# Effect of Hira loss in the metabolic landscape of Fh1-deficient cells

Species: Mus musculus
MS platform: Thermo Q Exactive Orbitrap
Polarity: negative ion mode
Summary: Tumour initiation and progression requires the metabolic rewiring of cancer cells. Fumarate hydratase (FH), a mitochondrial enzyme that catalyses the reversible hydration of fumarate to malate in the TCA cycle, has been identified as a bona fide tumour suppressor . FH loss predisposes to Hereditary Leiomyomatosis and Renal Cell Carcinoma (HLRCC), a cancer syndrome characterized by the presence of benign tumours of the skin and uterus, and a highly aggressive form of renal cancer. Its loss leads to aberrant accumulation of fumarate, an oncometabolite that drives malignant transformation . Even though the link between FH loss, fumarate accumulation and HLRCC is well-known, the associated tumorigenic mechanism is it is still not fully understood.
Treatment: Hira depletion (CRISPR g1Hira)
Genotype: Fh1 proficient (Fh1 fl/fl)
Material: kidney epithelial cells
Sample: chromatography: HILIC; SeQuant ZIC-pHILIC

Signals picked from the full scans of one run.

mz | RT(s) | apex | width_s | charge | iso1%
83.014 | 518 | 1.7e5 | 46 | - | -
140.011 | 518 | 1.5e5 | 30 | - | -
210.077 | 518 | 1.2e5 | 16 | - | -
221.150 | 518 | 1.0e5 | 8 | - | -
223.134 | 518 | 9.3e4 | 13 | - | -
265.149 | 519 | 5.7e5 | 46 | - | -
300.131 | 519 | 2.4e5 | 14 | - | -
307.095 | 519 | 1.8e5 | 18 | - | -
254.104 | 519 | 1.7e5 | 62 | - | -
308.116 | 519 | 1.6e5 | 16 | - | -
391.149 | 519 | 1.3e5 | 27 | - | -
470.180 | 519 | 1.1e5 | 10 | - | -
259.092 | 520 | 9.8e5 | 12 | 1 | 15
211.084 | 520 | 9.3e5 | 15 | - | -
144.111 | 520 | 2.2e5 | 109 | - | -
342.135 | 520 | 1.7e5 | 21 | 1 | 29
326.125 | 520 | 1.7e5 | 13 | - | -
540.228 | 520 | 1.6e5 | 12 | - | -
311.169 | 520 | 1.5e5 | 46 | - | -
158.044 | 520 | 1.4e5 | 13 | - | -
220.793 | 520 | 1.3e5 | 9 | - | -
272.115 | 520 | 1.2e5 | 6 | - | -
244.099 | 520 | 9.2e4 | 7 | - | -
160.007 | 520 | 9.1e4 | 8 | - | -
74.025 | 521 | 9.6e5 | 9 | - | -
74.530 | 521 | 6.4e5 | 16 | - | -
280.104 | 521 | 6.0e5 | 14 | 1 | 10
292.017 | 521 | 5.1e5 | 15 | - | -
245.096 | 521 | 4.6e5 | 8 | - | -
80.917 | 521 | 4.4e5 | 37 | - | -
418.173 | 521 | 3.5e5 | 53 | - | -
486.165 | 521 | 3.5e5 | 15 | - | -
91.040 | 521 | 3.5e5 | 71 | - | -
376.093 | 521 | 3.2e5 | 17 | - | -
188.093 | 521 | 2.2e5 | 35 | - | -
196.029 | 521 | 2.1e5 | 8 | - | -
340.071 | 521 | 2.0e5 | 15 | - | -
325.185 | 521 | 2.0e5 | 9 | - | -
402.089 | 521 | 1.7e5 | 10 | - | -
454.242 | 521 | 1.4e5 | 9 | - | -
174.947 | 521 | 1.2e5 | 10 | - | -
299.025 | 521 | 1.2e5 | 10 | - | -
384.120 | 521 | 1.1e5 | 20 | - | -
375.155 | 523 | 5.2e5 | 12 | 1 | 23
417.190 | 523 | 5.1e5 | 39 | 1 | 32
119.048 | 523 | 3.9e5 | 14 | - | -
91.778 | 523 | 3.6e5 | 30 | - | -
200.054 | 523 | 2.7e5 | 18 | - | -
162.049 | 523 | 2.6e5 | 95 | - | -
549.174 | 523 | 2.5e5 | 27 | - | -
259.083 | 523 | 1.9e5 | 51 | - | -
178.018 | 523 | 1.8e5 | 8 | - | -
99.009 | 523 | 1.6e5 | 113 | - | -
468.154 | 523 | 1.4e5 | 9 | - | -
344.151 | 523 | 1.3e5 | 21 | - | -
363.005 | 523 | 1.2e5 | 9 | - | -
259.986 | 523 | 1.2e5 | 13 | - | -
194.083 | 523 | 9.8e4 | 20 | - | -
522.201 | 523 | 9.4e4 | 32 | - | -
229.072 | 524 | 5.5e5 | 92 | - | -
274.178 | 524 | 2.1e5 | 13 | - | -
134.061 | 524 | 2.1e5 | 108 | - | -
210.081 | 524 | 1.9e5 | 17 | - | -
288.121 | 524 | 1.7e5 | 10 | - | -
322.096 | 524 | 1.7e5 | 7 | - | -
249.150 | 524 | 1.7e5 | 8 | - | -
174.077 | 524 | 1.6e5 | 5 | - | -
214.072 | 524 | 1.4e5 | 59 | - | -
312.146 | 524 | 1.3e5 | 29 | - | -
145.014 | 524 | 1.3e5 | 18 | - | -
258.099 | 524 | 1.1e5 | 13 | - | -
118.059 | 524 | 1.1e5 | 5 | - | -
328.156 | 524 | 1.1e5 | 10 | - | -
382.105 | 525 | 5.0e5 | 21 | - | -
149.046 | 525 | 3.8e5 | 51 | - | -
308.058 | 525 | 2.4e5 | 38 | - | -
330.143 | 525 | 1.9e5 | 13 | - | -
72.993 | 525 | 1.9e5 | 52 | - | -
99.045 | 525 | 1.8e5 | 60 | - | -
386.183 | 525 | 1.6e5 | 14 | - | -
130.096 | 525 | 1.2e5 | 10 | - | -
449.167 | 525 | 1.2e5 | 15 | - | -
485.168 | 525 | 1.1e5 | 9 | - | -
319.071 | 525 | 1.1e5 | 9 | - | -
406.173 | 525 | 1.1e5 | 9 | - | -
144.039 | 525 | 1.1e5 | 9 | - | -
120.058 | 525 | 8.3e4 | 7 | - | -
124.007 | 526 | 8.1e5 | 7 | - | -
78.919 | 526 | 4.6e5 | 22 | - | -
444.087 | 526 | 2.9e5 | 32 | - | -
177.041 | 526 | 1.3e5 | 20 | - | -
78.959 | 526 | 1.0e5 | 10 | - | -
144.030 | 526 | 9.0e4 | 9 | - | -
124.041 | 527 | 3.1e5 | 69 | - | -
367.082 | 527 | 2.6e5 | 29 | - | -
116.929 | 527 | 2.2e5 | 61 | - | -
127.898 | 527 | 1.4e5 | 47 | - | -
172.001 | 527 | 1.2e5 | 16 | - | -
508.220 | 527 | 1.1e5 | 14 | - | -
195.042 | 527 | 1.0e5 | 10 | - | -
91.529 | 527 | 9.5e4 | 18 | - | -
361.125 | 527 | 8.7e4 | 8 | - | -
445.084 | 528 | 8.8e5 | 35 | 1 | 25
131.035 | 528 | 7.4e5 | 62 | - | -
85.029 | 528 | 7.2e5 | 13 | - | -
385.117 | 528 | 3.1e5 | 31 | - | -
269.104 | 528 | 2.5e5 | 55 | - | -
170.102 | 528 | 1.7e5 | 10 | - | -
401.077 | 528 | 1.7e5 | 12 | - | -
194.119 | 528 | 1.7e5 | 48 | - | -
399.133 | 528 | 1.4e5 | 7 | - | -
204.056 | 528 | 1.1e5 | 15 | - | -
400.130 | 528 | 1.1e5 | 7 | - | -
155.072 | 528 | 1.0e5 | 7 | - | -
647.248 | 528 | 9.2e4 | 9 | - | -
87.009 | 529 | 9.3e5 | 26 | - | -
277.034 | 529 | 6.9e5 | 33 | - | -
243.088 | 529 | 4.5e5 | 97 | 1 | 10
95.014 | 529 | 2.8e5 | 46 | - | -
125.900 | 529 | 2.5e5 | 32 | - | -
197.056 | 529 | 2.0e5 | 21 | - | -
172.143 | 529 | 1.9e5 | 64 | - | -
225.062 | 529 | 1.5e5 | 9 | - | -
177.092 | 529 | 1.1e5 | 9 | - | -
277.087 | 529 | 1.1e5 | 7 | - | -
167.054 | 529 | 9.6e4 | 26 | - | -
391.066 | 529 | 9.2e4 | 5 | - | -
153.017 | 529 | 8.6e4 | 8 | - | -
100.004 | 529 | 8.4e4 | 9 | - | -
310.115 | 531 | 6.1e5 | 9 | - | -
205.053 | 531 | 2.9e5 | 44 | - | -
102.064 | 531 | 2.1e5 | 29 | - | -
360.123 | 531 | 1.9e5 | 12 | - | -
219.171 | 531 | 1.7e5 | 12 | - | -
196.098 | 531 | 1.1e5 | 12 | - | -
166.046 | 531 | 8.8e4 | 14 | - | -
308.099 | 532 | 8.8e5 | 26 | 1 | 13
300.112 | 532 | 1.8e5 | 13 | - | -
172.993 | 532 | 1.6e5 | 60 | - | -
211.002 | 532 | 1.4e5 | 9 | - | -
102.028 | 532 | 1.1e5 | 8 | - | -
239.130 | 532 | 9.5e4 | 24 | - | -
178.051 | 532 | 8.2e4 | 12 | - | -
246.058 | 533 | 5.6e5 | 5 | - | -
215.023 | 533 | 3.3e5 | 10 | - | -
217.026 | 533 | 2.7e5 | 10 | - | -
292.073 | 533 | 2.5e5 | 5 | - | -
219.034 | 533 | 1.9e5 | 6 | - | -
180.067 | 533 | 1.6e5 | 14 | - | -
94.038 | 533 | 1.2e5 | 6 | - | -
265.048 | 533 | 1.1e5 | 5 | - | -
290.089 | 533 | 8.9e4 | 8 | - | -
325.156 | 533 | 8.4e4 | 10 | - | -
382.049 | 534 | 8.3e5 | 9 | 1 | 10
297.973 | 534 | 4.4e5 | 20 | - | -
79.956 | 534 | 3.0e5 | 8 | - | -
336.100 | 534 | 2.2e5 | 12 | - | -
296.114 | 534 | 2.2e5 | 66 | - | -
436.114 | 534 | 1.4e5 | 8 | - | -
556.159 | 534 | 8.7e4 | 23 | - | -
216.060 | 535 | 1.7e5 | 6 | - | -
433.114 | 535 | 1.4e5 | 9 | - | -
168.059 | 535 | 1.0e5 | 15 | - | -
206.011 | 535 | 8.5e4 | 9 | - | -
79.957 | 536 | 3.9e5 | 14 | - | -
492.121 | 536 | 3.1e5 | 13 | - | -
554.160 | 536 | 2.2e5 | 16 | - | -
347.104 | 536 | 2.2e5 | 53 | - | -
585.126 | 536 | 1.6e5 | 9 | - | -
415.104 | 536 | 1.4e5 | 5 | - | -
123.009 | 536 | 8.7e4 | 21 | - | -
271.005 | 538 | 6.2e5 | 15 | - | -
555.156 | 538 | 3.7e5 | 31 | - | -
106.981 | 538 | 1.7e5 | 13 | - | -
127.007 | 538 | 1.6e5 | 7 | - | -
124.023 | 538 | 1.5e5 | 5 | - | -
460.111 | 538 | 1.0e5 | 9 | - | -
710.141 | 538 | 1.0e5 | 7 | - | -
139.023 | 538 | 9.8e4 | 42 | - | -
124.043 | 539 | 3.3e5 | 12 | - | -
123.971 | 539 | 2.9e5 | 7 | - | -
164.000 | 539 | 1.5e5 | 12 | - | -
74.991 | 539 | 1.5e5 | 49 | - | -
97.030 | 539 | 1.2e5 | 20 | - | -
624.067 | 539 | 1.2e5 | 7 | - | -
499.053 | 540 | 5.0e5 | 7 | - | -
194.050 | 540 | 3.3e5 | 16 | - | -
353.091 | 540 | 1.3e5 | 6 | - | -
307.041 | 540 | 1.1e5 | 13 | - | -
164.083 | 540 | 1.0e5 | 58 | - | -
322.082 | 540 | 9.9e4 | 10 | - | -
93.035 | 541 | 1.1e6 | 24 | - | -
96.970 | 541 | 9.2e5 | 6 | - | -
79.957 | 541 | 6.6e5 | 10 | - | -
75.009 | 541 | 5.0e5 | 51 | - | -
337.092 | 541 | 2.0e5 | 16 | - | -
123.057 | 541 | 1.4e5 | 50 | - | -
505.108 | 541 | 1.3e5 | 7 | - | -
286.061 | 542 | 4.1e5 | 12 | - | -
80.965 | 542 | 4.0e5 | 148 | - | -
631.141 | 542 | 1.5e5 | 9 | - | -
592.199 | 542 | 9.9e4 | 16 | - | -
436.160 | 543 | 4.5e5 | 30 | - | -
124.015 | 543 | 2.7e5 | 17 | - | -
506.126 | 543 | 2.5e5 | 14 | - | -
112.041 | 543 | 1.7e5 | 9 | - | -
221.151 | 543 | 9.8e4 | 24 | - | -
212.057 | 543 | 8.8e4 | 10 | - | -
125.005 | 544 | 6.0e5 | 15 | - | -
268.104 | 544 | 3.4e5 | 9 | - | -
637.196 | 544 | 9.0e4 | 7 | - | -
310.127 | 546 | 6.6e5 | 13 | 1 | 21
241.072 | 546 | 3.9e5 | 45 | - | -
211.062 | 546 | 2.1e5 | 37 | - | -
145.015 | 546 | 1.8e5 | 36 | - | -
113.061 | 546 | 1.7e5 | 38 | - | -
277.059 | 546 | 1.4e5 | 7 | - | -
133.087 | 546 | 1.3e5 | 13 | - | -
136.863 | 546 | 1.1e5 | 6 | - | -
186.077 | 546 | 1.0e5 | 35 | - | -
196.062 | 546 | 9.0e4 | 21 | - | -
364.093 | 546 | 8.7e4 | 14 | - | -
341.151 | 547 | 4.5e5 | 10 | - | -
125.900 | 547 | 3.1e5 | 21 | - | -
112.052 | 547 | 3.0e5 | 80 | - | -
189.077 | 547 | 2.6e5 | 38 | - | -
127.077 | 547 | 2.3e5 | 183 | - | -
328.117 | 547 | 2.3e5 | 26 | - | -
240.144 | 547 | 1.9e5 | 47 | - | -
320.093 | 547 | 1.6e5 | 9 | - | -
346.128 | 547 | 1.4e5 | 6 | - | -
307.167 | 547 | 1.4e5 | 6 | - | -
263.071 | 547 | 1.4e5 | 9 | - | -
328.156 | 547 | 1.4e5 | 16 | - | -
174.049 | 547 | 1.1e5 | 10 | - | -
245.104 | 547 | 1.1e5 | 17 | - | -
99.022 | 547 | 9.2e4 | 5 | - | -
187.061 | 548 | 5.9e5 | 81 | - | -
201.077 | 548 | 4.3e5 | 42 | - | -
227.093 | 548 | 3.7e5 | 74 | - | -
316.117 | 548 | 2.2e5 | 17 | - | -
225.077 | 548 | 2.0e5 | 39 | - | -
245.067 | 548 | 1.8e5 | 13 | - | -
217.072 | 548 | 1.5e5 | 21 | - | -
152.044 | 548 | 1.4e5 | 10 | - | -
122.033 | 548 | 1.3e5 | 25 | - | -
78.958 | 548 | 1.3e5 | 8 | - | -
275.093 | 548 | 1.2e5 | 5 | - | -
210.077 | 548 | 1.1e5 | 28 | - | -
188.057 | 548 | 1.0e5 | 32 | - | -
228.052 | 548 | 9.7e4 | 87 | - | -
245.115 | 549 | 5.3e5 | 12 | 1 | 13
349.162 | 549 | 3.6e5 | 12 | - | -
240.088 | 549 | 2.9e5 | 92 | - | -
215.093 | 549 | 2.8e5 | 44 | - | -
78.958 | 549 | 1.9e5 | 13 | - | -
224.093 | 549 | 1.6e5 | 37 | - | -
188.093 | 549 | 1.5e5 | 10 | - | -
638.214 | 549 | 1.2e5 | 8 | - | -
218.079 | 549 | 1.1e5 | 5 | - | -
144.030 | 549 | 9.9e4 | 30 | - | -
400.130 | 549 | 9.8e4 | 32 | - | -
345.144 | 549 | 8.9e4 | 7 | - | -
196.098 | 549 | 8.8e4 | 17 | - | -
303.105 | 549 | 8.7e4 | 15 | - | -
164.036 | 550 | 2.8e5 | 40 | - | -
279.078 | 550 | 2.0e5 | 12 | - | -
231.088 | 550 | 1.8e5 | 43 | - | -
270.099 | 550 | 1.2e5 | 18 | - | -
120.046 | 550 | 8.8e4 | 17 | - | -
226.049 | 551 | 1.1e6 | 13 | 1 | 6
202.084 | 551 | 5.8e5 | 12 | - | -
428.110 | 551 | 4.5e5 | 12 | 1 | 16
162.078 | 551 | 3.8e5 | 12 | - | -
152.996 | 551 | 2.4e5 | 12 | - | -
360.070 | 551 | 2.4e5 | 15 | - | -
213.017 | 551 | 2.3e5 | 17 | - | -
125.001 | 551 | 2.0e5 | 12 | - | -
181.027 | 551 | 1.9e5 | 10 | - | -
258.039 | 551 | 1.5e5 | 9 | - | -
224.791 | 551 | 1.4e5 | 44 | - | -
294.180 | 551 | 1.2e5 | 30 | - | -
644.269 | 551 | 1.2e5 | 8 | - | -
243.985 | 551 | 1.0e5 | 17 | - | -
158.046 | 551 | 9.5e4 | 32 | - | -
302.102 | 552 | 9.5e5 | 16 | - | -
242.081 | 552 | 8.4e5 | 17 | - | -
423.158 | 552 | 5.9e5 | 14 | 1 | 20
230.020 | 552 | 5.4e5 | 13 | - | -
513.200 | 552 | 3.0e5 | 9 | - | -
575.200 | 552 | 2.8e5 | 7 | - | -
300.086 | 552 | 2.6e5 | 10 | - | -
282.092 | 552 | 2.5e5 | 13 | - | -
292.073 | 552 | 2.5e5 | 16 | - | -
192.989 | 552 | 2.5e5 | 13 | - | -
79.525 | 552 | 2.3e5 | 14 | - | -
381.204 | 552 | 2.0e5 | 42 | - | -
303.097 | 552 | 1.4e5 | 14 | - | -
442.126 | 552 | 1.2e5 | 9 | - | -
294.070 | 552 | 9.6e4 | 12 | - | -
167.012 | 552 | 8.7e4 | 10 | - | -
354.073 | 554 | 1.4e5 | 14 | - | -
170.102 | 554 | 1.3e5 | 17 | - | -
156.991 | 554 | 8.5e4 | 14 | - | -
155.060 | 556 | 3.4e5 | 31 | - | -
110.072 | 556 | 2.5e5 | 31 | - | -
174.077 | 556 | 9.9e4 | 9 | - | -
141.056 | 556 | 9.5e4 | 38 | - | -
411.166 | 557 | 3.1e5 | 12 | 1 | 16
125.900 | 557 | 2.3e5 | 13 | - | -
309.132 | 558 | 5.0e5 | 17 | - | -
304.062 | 558 | 3.6e5 | 39 | - | -
137.036 | 558 | 2.3e5 | 40 | - | -
348.088 | 558 | 1.7e5 | 13 | - | -
331.114 | 558 | 9.6e4 | 22 | - | -
154.052 | 558 | 9.5e4 | 36 | - | -
166.041 | 558 | 9.0e4 | 20 | - | -
93.035 | 559 | 1.1e6 | 23 | - | -
321.050 | 559 | 1.2e5 | 13 | - | -
365.116 | 561 | 1.3e5 | 9 | - | -
131.046 | 562 | 1.6e5 | 14 | - | -
288.077 | 563 | 3.0e5 | 14 | - | -
444.200 | 563 | 1.4e5 | 27 | - | -
282.977 | 564 | 2.6e5 | 12 | 1 | 19
167.054 | 564 | 1.1e5 | 28 | - | -
335.023 | 564 | 9.3e4 | 7 | - | -
530.190 | 564 | 9.3e4 | 10 | - | -
285.064 | 565 | 2.2e5 | 13 | - | -
154.069 | 565 | 1.8e5 | 23 | - | -
239.015 | 565 | 1.3e5 | 9 | - | -
290.092 | 565 | 1.1e5 | 12 | - | -
450.103 | 565 | 1.0e5 | 7 | - | -
205.072 | 565 | 9.5e4 | 17 | - | -
219.187 | 565 | 8.8e4 | 13 | - | -
359.956 | 566 | 3.3e5 | 12 | 1 | 21
283.975 | 566 | 2.5e5 | 10 | - | -
178.816 | 566 | 1.6e5 | 28 | - | -
166.062 | 566 | 1.1e5 | 22 | - | -
297.057 | 566 | 1.0e5 | 14 | - | -
96.970 | 568 | 1.1e6 | 27 | - | -
222.792 | 568 | 1.8e5 | 60 | - | -
154.037 | 569 | 3.2e5 | 37 | - | -
149.097 | 569 | 9.8e4 | 38 | - | -
172.993 | 570 | 1.4e5 | 24 | - | -
137.987 | 570 | 1.1e5 | 35 | - | -
176.818 | 570 | 9.9e4 | 28 | - | -
312.973 | 570 | 8.9e4 | 14 | - | -
328.028 | 571 | 1.0e6 | 19 | 1 | 10
154.948 | 571 | 2.8e5 | 17 | - | -
365.151 | 571 | 2.8e5 | 22 | - | -
232.925 | 571 | 2.7e5 | 15 | - | -
78.919 | 571 | 2.6e5 | 26 | - | -
125.900 | 571 | 2.1e5 | 8 | - | -
377.143 | 571 | 1.7e5 | 20 | - | -
210.932 | 571 | 1.4e5 | 13 | - | -
206.047 | 571 | 1.4e5 | 22 | - | -
302.001 | 571 | 1.3e5 | 13 | - | -
292.017 | 572 | 5.2e5 | 19 | - | -
194.906 | 572 | 3.6e5 | 17 | - | -
235.954 | 572 | 2.7e5 | 15 | - | -
80.917 | 572 | 2.6e5 | 24 | - | -
254.883 | 572 | 2.2e5 | 14 | - | -
252.885 | 572 | 2.1e5 | 14 | - | -
116.929 | 572 | 2.0e5 | 19 | - | -
173.958 | 572 | 1.8e5 | 21 | - | -
406.006 | 572 | 1.7e5 | 14 | - | -
176.044 | 572 | 1.4e5 | 22 | - | -
343.065 | 572 | 1.2e5 | 16 | - | -
313.932 | 572 | 1.0e5 | 14 | - | -
166.047 | 572 | 9.0e4 | 29 | - | -
208.935 | 573 | 3.3e5 | 16 | - | -
266.741 | 573 | 1.6e5 | 24 | - | -
268.740 | 573 | 1.5e5 | 24 | - | -
172.000 | 573 | 1.2e5 | 22 | - | -
174.955 | 573 | 1.1e5 | 17 | - | -
140.011 | 573 | 1.0e5 | 25 | - | -
411.091 | 573 | 9.0e4 | 14 | - | -
142.917 | 573 | 8.8e4 | 21 | - | -
110.000 | 573 | 8.7e4 | 51 | - | -
167.054 | 575 | 9.3e4 | 5 | - | -
125.900 | 576 | 2.7e5 | 10 | - | -
334.106 | 576 | 1.2e5 | 5 | - | -
169.850 | 576 | 9.6e4 | 34 | - | -
133.014 | 576 | 9.1e4 | 49 | - | -
325.126 | 577 | 3.5e5 | 8 | - | -
321.024 | 577 | 2.5e5 | 8 | - | -
322.114 | 577 | 2.0e5 | 10 | - | -
170.046 | 577 | 9.7e4 | 44 | - | -
300.132 | 578 | 3.3e5 | 8 | - | -
320.028 | 578 | 3.1e5 | 10 | - | -
397.005 | 578 | 3.0e5 | 8 | - | -
229.083 | 578 | 1.7e5 | 23 | - | -
385.148 | 578 | 1.3e5 | 9 | - | -
378.995 | 578 | 1.2e5 | 7 | - | -
125.036 | 579 | 9.6e5 | 5 | - | -
221.183 | 579 | 2.5e5 | 59 | - | -
241.012 | 579 | 1.9e5 | 10 | - | -
163.062 | 579 | 1.8e5 | 186 | - | -
71.014 | 579 | 1.5e5 | 5 | - | -
735.289 | 579 | 1.5e5 | 9 | - | -
